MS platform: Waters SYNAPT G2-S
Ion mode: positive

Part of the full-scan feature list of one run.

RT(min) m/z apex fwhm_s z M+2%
0.45 501.043 8.3e2 13 - -
0.45 983.239 4.8e2 7 - -
0.45 1171.315 7.4e2 10 - -
0.45 539.152 6.1e2 11 - -
0.45 1057.260 6.0e2 2 - -
0.45 1099.298 4.5e2 13 1 -
0.45 877.238 4.5e2 3 1 -
0.45 837.220 3.8e2 3 - -
0.48 121.037 4.6e2 14 - -
0.48 240.228 3.7e2 8 - -
0.48 836.213 7.4e2 5 - -
0.48 951.262 7.3e2 5 - -
0.48 1130.303 6.2e2 6 - -
0.48 501.047 4.2e2 10 - -
0.48 236.990 6.4e2 20 - -
0.48 1132.286 5.6e2 12 - -
0.48 725.214 3.7e2 6 - -
0.49 835.228 7.2e2 4 - -
0.49 1058.270 6.7e2 5 - -
0.49 242.279 5.3e2 10 - -
0.50 237.053 8.6e2 13 - -
0.50 836.221 7.5e2 6 - -
0.50 1098.308 5.4e2 1 - -
0.50 614.172 4.1e2 3 - -
0.51 687.175 5.9e2 2 - -
0.51 519.129 4.3e2 8 - -
0.51 751.216 3.8e2 6 - -
0.54 338.044 4.2e2 7 - -
0.54 415.027 4.2e2 3 - -
0.54 221.078 8.5e2 6 - -
0.54 762.210 5.2e2 10 - -
0.54 223.076 4.1e2 5 - -
0.61 444.044 4.1e2 3 - -
0.61 275.043 3.8e2 10 - -
0.62 688.193 5.2e2 2 - -
0.62 219.082 3.7e2 15 - -
0.62 801.222 3.7e2 2 - -
0.63 1128.276 5.3e2 3 - -
0.63 1023.289 7.5e2 4 - -
0.64 687.197 4.2e2 2 - -
0.65 252.031 6.1e2 8 - -
0.65 836.212 3.9e2 3 - -
0.66 237.019 7.0e2 1 - -
0.66 1097.309 5.9e2 2 - -
0.66 1023.266 6.7e2 1 - -
0.67 984.256 5.7e2 11 - -
0.67 910.234 5.5e2 5 - -
0.67 119.013 5.5e2 3 - -
0.68 265.044 4.8e2 7 - -
0.68 279.131 3.9e2 7 - -
0.69 349.105 4.3e2 6 - -
0.69 1057.259 4.4e2 3 - -
0.70 910.243 4.7e2 8 - -
0.70 710.190 3.7e2 7 - -
0.71 761.212 7.5e2 8 - -
0.71 688.184 5.5e2 8 - -
0.71 129.034 5.8e2 5 - -
0.71 361.085 4.8e2 7 - -
0.71 1024.292 3.8e2 7 - -
0.79 1130.302 7.4e2 6 - -
0.79 1171.325 4.5e2 3 - -
0.79 152.115 3.8e2 9 - -
0.80 1172.313 4.9e2 10 - -
0.80 981.242 4.9e2 8 - -
0.81 1096.306 7.4e2 4 - -
0.81 614.173 3.8e2 7 - -
0.81 1169.316 7.3e2 13 1 -
0.81 1131.302 5.7e2 1 - -
0.82 875.257 6.3e2 2 - -
0.82 1098.288 4.7e2 2 - -
0.82 1095.291 7.6e2 3 - -
0.82 237.060 4.3e2 9 - -
0.82 836.229 4.0e2 7 - -
0.83 910.235 5.4e2 2 1 -
0.83 800.237 4.8e2 9 - -
0.84 263.100 7.3e2 30 - -
0.84 1058.275 5.0e2 5 - -
0.84 265.045 5.5e2 8 - -
0.84 1129.304 5.4e2 2 - -
0.85 427.070 3.9e2 14 - -
0.86 1022.276 7.7e2 7 - -
0.86 687.193 8.3e2 1 - -
0.86 1171.316 6.5e2 9 1 -
0.87 909.228 7.3e2 4 - -
0.87 984.253 5.2e2 9 - -
0.88 1097.301 7.7e2 8 - -
0.88 463.095 3.9e2 5 - -
0.88 836.219 7.1e2 21 - -
0.88 1099.300 3.7e2 24 1 -
0.92 1171.332 5.0e2 4 - -
0.96 983.238 4.3e2 6 - -
0.96 1055.266 8.8e2 3 - -
0.97 1170.328 4.4e2 9 - -
0.98 1131.300 6.0e2 3 - -
0.98 1025.281 4.5e2 6 - -
0.98 1172.321 5.6e2 3 - -
0.98 800.233 5.0e2 9 - -
1.01 951.267 4.8e2 7 - -
1.01 836.224 4.5e2 3 - -
1.01 98.974 8.4e2 15 - -
1.02 237.055 5.4e2 2 - -
1.02 427.070 4.7e2 13 - -
1.02 447.123 4.3e2 6 - -
1.03 113.003 5.5e2 4 - -
1.03 688.185 5.1e2 4 - -
1.03 550.616 5.0e2 13 1 -
1.03 1021.266 6.2e2 5 - -
1.03 762.202 6.0e2 4 - -
1.03 876.254 5.2e2 6 - -
1.03 801.223 4.9e2 4 1 -
1.03 1173.309 3.9e2 2 - -
1.04 463.096 3.8e2 6 - -
1.05 1095.285 4.9e2 2 - -
1.05 115.019 5.9e2 9 - -
1.05 361.087 4.8e2 11 - -
1.05 1128.302 7.5e2 4 - -
1.05 951.255 4.6e2 4 - -
1.11 687.179 6.5e2 1 - -
1.12 1025.278 4.7e2 2 - -
1.12 537.154 8.1e2 15 - -
1.13 1172.311 5.0e2 12 1 48
1.14 1171.321 5.5e2 3 - -
1.15 237.056 7.1e2 4 - -
1.15 240.264 6.5e2 3 - -
1.15 252.031 5.6e2 15 - -
1.15 1098.303 5.1e2 5 - -
1.16 800.236 4.4e2 3 - -
1.16 876.254 4.6e2 4 - -
1.17 297.141 3.9e2 3 - -
1.18 463.097 4.6e2 6 - -
1.18 1098.295 7.8e2 5 - -
1.19 877.245 3.9e2 12 - -
1.20 459.463 6.6e2 2 - -
1.20 113.003 5.0e2 5 - -
1.20 1132.283 4.5e2 2 - -
1.21 237.053 5.9e2 3 - -
1.21 1059.264 3.9e2 2 - -
1.22 1096.309 6.9e2 6 - -
1.22 1131.277 5.2e2 4 - -
1.22 487.494 4.2e2 12 - -
1.22 119.014 5.5e2 5 - -
1.29 910.240 5.9e2 6 - -
1.30 237.056 7.2e2 7 - -
1.32 265.043 3.8e2 2 - -
1.33 1169.315 5.6e2 9 - -
1.33 355.063 5.1e2 3 - -
1.33 1025.285 3.8e2 5 - -
1.33 447.121 3.7e2 4 - -
1.33 1021.289 8.4e2 2 - -
1.33 265.045 5.6e2 13 - -
1.33 836.218 5.5e2 9 - -
1.33 349.107 4.2e2 2 - -
1.35 688.185 5.5e2 11 1 -
1.35 1098.309 4.3e2 2 - -
1.35 984.241 4.2e2 9 - -
1.36 361.085 4.2e2 5 - -
1.36 550.615 4.8e2 12 - -
1.36 329.003 3.7e2 2 - -
1.37 1057.284 7.6e2 2 - -
1.37 1171.311 7.5e2 1 - -
1.37 1058.267 6.7e2 8 1 -
1.37 1098.295 6.5e2 12 - -
1.37 487.499 4.0e2 5 - -
1.37 515.526 7.1e2 15 - -
1.38 613.168 7.4e2 9 - -
1.38 115.019 6.1e2 8 - -
1.38 253.027 5.9e2 26 - -
1.38 800.235 5.7e2 4 - -
1.38 1129.310 4.3e2 3 - -
1.38 910.233 5.9e2 10 - -
1.38 263.099 5.2e2 8 - -
1.38 688.177 4.2e2 8 - -
1.39 1025.272 4.6e2 8 - -
1.39 1170.313 7.4e2 11 - -
1.39 119.014 5.4e2 3 - -
1.39 801.228 4.8e2 8 - -
1.43 236.991 5.8e2 3 - -
1.43 710.189 3.8e2 6 - -
1.43 1098.308 4.2e2 7 - -
1.44 909.244 8.2e2 5 - -
1.44 1130.304 4.1e2 4 - -
1.44 950.264 7.4e2 7 - -
1.49 324.956 3.7e2 5 - -
1.50 240.227 3.7e2 6 - -
1.50 237.053 5.7e2 7 - -
1.50 361.088 4.0e2 7 - -
1.51 1169.311 7.4e2 2 1 -
1.51 875.236 7.3e2 1 - -
1.51 463.095 4.5e2 16 - -
1.51 237.021 4.8e2 5 - -
1.52 1096.307 7.1e2 2 - -
1.52 876.253 5.0e2 5 1 -
1.52 1128.274 4.1e2 5 - -
1.53 835.228 7.0e2 3 - -
1.53 336.092 4.8e2 7 - -
1.53 1171.326 5.4e2 2 1 -
1.53 1021.270 5.2e2 2 - -
1.53 427.071 4.6e2 10 - -
1.54 129.034 4.6e2 2 - -
1.54 1172.313 6.4e2 5 - -
1.54 265.044 5.8e2 8 - -
1.54 503.096 3.7e2 2 - -
1.55 550.619 4.2e2 4 - -
1.56 242.280 4.8e2 5 - -
1.56 910.236 5.3e2 9 1 -
1.60 951.259 4.3e2 22 - -
1.60 801.230 7.0e2 7 1 -
1.60 984.256 6.8e2 3 - -
1.60 1169.313 6.7e2 9 - -
1.60 237.056 6.0e2 3 - -
1.60 237.019 5.6e2 5 - -
1.60 1132.288 5.2e2 10 - -
1.60 1024.281 8.4e2 7 - -
1.60 875.253 7.5e2 6 - -
1.61 1057.281 7.4e2 3 - -
1.61 1097.283 3.9e2 4 - -
1.63 463.095 4.1e2 2 - -
1.64 801.223 5.1e2 3 - -
1.64 613.173 5.0e2 1 - -
1.65 762.203 7.5e2 10 1 -
1.65 835.228 6.7e2 3 - -
1.65 1130.274 5.6e2 3 - -
1.65 950.263 7.5e2 8 1 -
1.65 1098.296 6.6e2 2 - -
1.65 1172.320 6.5e2 2 - -
1.65 1056.256 5.7e2 1 - -
1.66 237.053 5.2e2 9 - -
1.68 103.019 5.6e2 2 - -
1.68 710.195 3.9e2 5 - -
1.69 230.101 6.2e2 7 - -
1.71 983.267 4.2e2 5 - -
1.72 1172.302 5.5e2 2 - -
1.72 427.067 4.1e2 10 - -
1.72 115.019 8.5e2 5 - -
1.73 876.247 6.9e2 19 - -
1.73 1021.266 5.4e2 7 - -
1.73 119.014 4.6e2 11 - -
1.73 324.957 4.5e2 5 - -
1.77 909.226 5.5e2 8 - -
1.77 537.159 5.1e2 5 - -
1.77 688.190 4.9e2 8 - -
1.77 133.028 6.1e2 3 - -
1.77 550.618 4.8e2 8 1 -
1.77 447.122 4.7e2 5 - -
1.78 875.236 6.4e2 2 - -
1.80 1096.307 5.8e2 4 - -
1.80 152.115 3.9e2 3 - -
1.81 1131.274 5.0e2 4 - -
1.81 103.020 3.7e2 3 - -
1.81 763.208 3.7e2 3 - -
1.82 836.217 6.0e2 6 - -
1.82 1129.275 5.7e2 4 - -
1.82 951.266 3.7e2 2 - -
1.84 447.121 4.7e2 3 - -
1.84 1171.312 8.0e2 5 - -
1.84 107.014 4.5e2 3 - -
1.84 877.248 4.5e2 4 - -
1.84 427.073 4.1e2 4 - -
1.84 104.998 3.8e2 2 - -
1.84 1131.289 7.0e2 7 - -
1.85 984.254 5.9e2 11 1 -
1.85 801.229 5.6e2 13 - -
1.85 1024.289 5.4e2 8 1 -
1.85 1169.320 4.9e2 2 - -
1.86 237.057 6.1e2 2 - -
1.86 258.275 5.0e2 3 - -
1.86 909.251 4.0e2 3 - -
1.87 834.208 6.6e2 1 - -
1.87 538.156 5.1e2 1 - -
1.87 836.222 7.0e2 1 - -
1.87 1058.268 5.3e2 7 - -
1.87 252.033 5.0e2 7 - -
1.87 1099.293 4.9e2 4 - -
1.87 614.165 3.8e2 3 - -
1.88 1171.321 6.6e2 2 - -
1.88 613.171 4.4e2 8 - -
1.88 308.986 4.4e2 22 - -
1.88 1131.289 6.1e2 9 - -
1.89 459.465 8.8e2 8 - -
1.89 983.251 8.2e2 9 - -
1.89 1170.315 7.0e2 12 - -
1.89 1129.303 6.6e2 1 - -
1.89 910.237 5.9e2 2 - -
1.89 1172.315 6.0e2 10 - -
1.90 1025.278 4.5e2 7 - -
1.90 1097.282 4.0e2 6 - -
1.90 324.959 4.0e2 6 - -
1.95 836.215 6.1e2 6 - -
1.95 163.039 3.6e2 11 - -
1.97 237.053 7.0e2 11 - -
1.97 240.263 7.8e2 14 - -
1.97 252.031 6.8e2 8 - -
1.97 1058.275 4.3e2 6 - -
1.98 800.228 7.3e2 3 - -
1.98 237.021 3.7e2 7 - -
1.98 214.248 8.8e2 24 - -
1.98 613.166 7.7e2 2 - -
1.98 129.034 4.5e2 15 - -
1.98 539.158 4.0e2 1 - -
1.99 687.191 8.8e2 2 - -
2.01 836.224 6.1e2 1 - -
2.01 909.244 6.0e2 2 - -
2.02 1169.309 6.7e2 1 - -
2.02 762.207 4.9e2 3 - -
2.02 1129.305 4.3e2 4 - -
2.03 515.526 8.8e2 15 - -
2.03 836.217 6.3e2 5 - -
2.03 376.251 5.7e2 4 - -
2.03 230.101 4.8e2 2 - -
2.03 263.103 3.9e2 2 - -
2.04 762.200 7.1e2 6 - -
2.05 688.189 4.0e2 4 - -
2.05 1171.325 5.7e2 4 - -
2.06 949.248 4.5e2 2 - -
2.06 1098.290 4.7e2 13 - -
2.06 1024.286 4.6e2 5 - -
2.06 1128.287 8.2e2 7 - -
2.07 982.266 6.4e2 6 1 -
2.10 950.263 7.3e2 8 - -
2.10 688.183 6.4e2 10 - -
2.10 710.187 4.9e2 9 - -
2.11 253.027 7.7e2 5 - -
2.11 463.096 5.4e2 7 - -
2.11 1055.273 7.8e2 15 - -
2.11 237.053 6.4e2 13 - -
2.11 613.176 4.2e2 3 - -
2.11 1057.270 6.4e2 9 - -
2.11 230.101 6.4e2 6 - -
2.11 265.045 5.4e2 12 - -
2.11 1098.306 4.4e2 7 - -
2.12 119.083 6.9e2 5 - -
2.12 516.284 5.3e2 6 - -
2.12 1131.276 5.0e2 2 - -
2.15 761.214 5.8e2 2 - -
2.15 355.062 4.6e2 4 - -
2.15 984.255 4.5e2 5 1 -
2.15 613.160 3.8e2 3 - -
2.15 951.262 5.3e2 7 - -
2.16 909.245 6.7e2 10 - -
2.19 236.988 3.8e2 3 - -
2.19 762.209 5.4e2 5 - -
2.19 237.018 5.1e2 8 - -
2.19 129.034 4.6e2 6 - -
2.21 92.999 6.3e2 26 - -
2.21 801.229 5.8e2 5 - -
2.21 1095.304 5.6e2 5 1 46
2.21 1170.329 4.3e2 7 - -
2.22 515.530 4.7e2 5 - -
2.22 141.035 4.7e2 7 - -
2.22 163.040 4.4e2 4 - -
2.22 1057.277 4.6e2 9 - -
2.23 983.259 6.4e2 4 - -
2.23 1097.297 6.4e2 1 - -
2.23 349.109 4.3e2 3 - -
2.23 486.495 8.2e2 3 - -
2.23 1054.278 6.7e2 6 - -
2.23 252.030 5.9e2 8 - -
2.23 949.254 5.9e2 3 - -
2.23 442.167 3.9e2 10 - -
2.27 762.208 6.3e2 5 - -
2.27 230.100 5.0e2 3 - -
2.27 1024.285 4.8e2 10 - -
2.27 369.272 4.8e2 5 1 -
2.27 800.221 4.3e2 1 - -
2.28 336.092 6.8e2 6 - -
2.28 876.246 6.4e2 14 - -
2.28 387.281 4.0e2 5 - -
2.28 1097.307 5.2e2 3 - -
2.28 427.072 4.6e2 3 - -
2.29 487.492 3.8e2 3 - -
2.31 982.243 4.8e2 3 - -
2.31 265.046 4.1e2 3 - -
2.31 1023.274 8.0e2 3 - -
2.31 950.253 4.3e2 3 - -
2.31 799.230 8.4e2 21 - -
2.31 240.263 5.0e2 12 - -
2.31 877.246 4.3e2 8 - -
2.32 1056.282 5.1e2 3 - -
2.32 983.254 6.7e2 3 - -
2.32 273.011 3.7e2 1 - -
2.33 801.220 4.1e2 4 - -
2.33 837.220 3.9e2 3 - -
2.33 217.045 3.8e2 7 - -
2.33 261.054 6.6e2 3 - -
2.33 762.199 6.3e2 11 1 -
2.33 459.468 4.9e2 3 - -
2.33 1129.278 4.0e2 2 - -
2.34 236.991 3.8e2 10 - -
2.35 874.256 7.5e2 2 - -
2.36 801.227 5.6e2 7 - -
2.38 950.264 7.6e2 12 - -
2.38 171.145 5.9e2 2 - -
2.38 440.307 4.2e2 3 - -
2.38 876.248 7.2e2 8 - -
2.38 237.055 6.3e2 13 - -
2.38 1097.304 4.2e2 7 - -
2.38 494.336 3.7e2 4 - -
2.39 161.044 5.8e2 4 - -
2.39 910.236 5.1e2 8 - -
2.39 258.274 5.0e2 6 - -
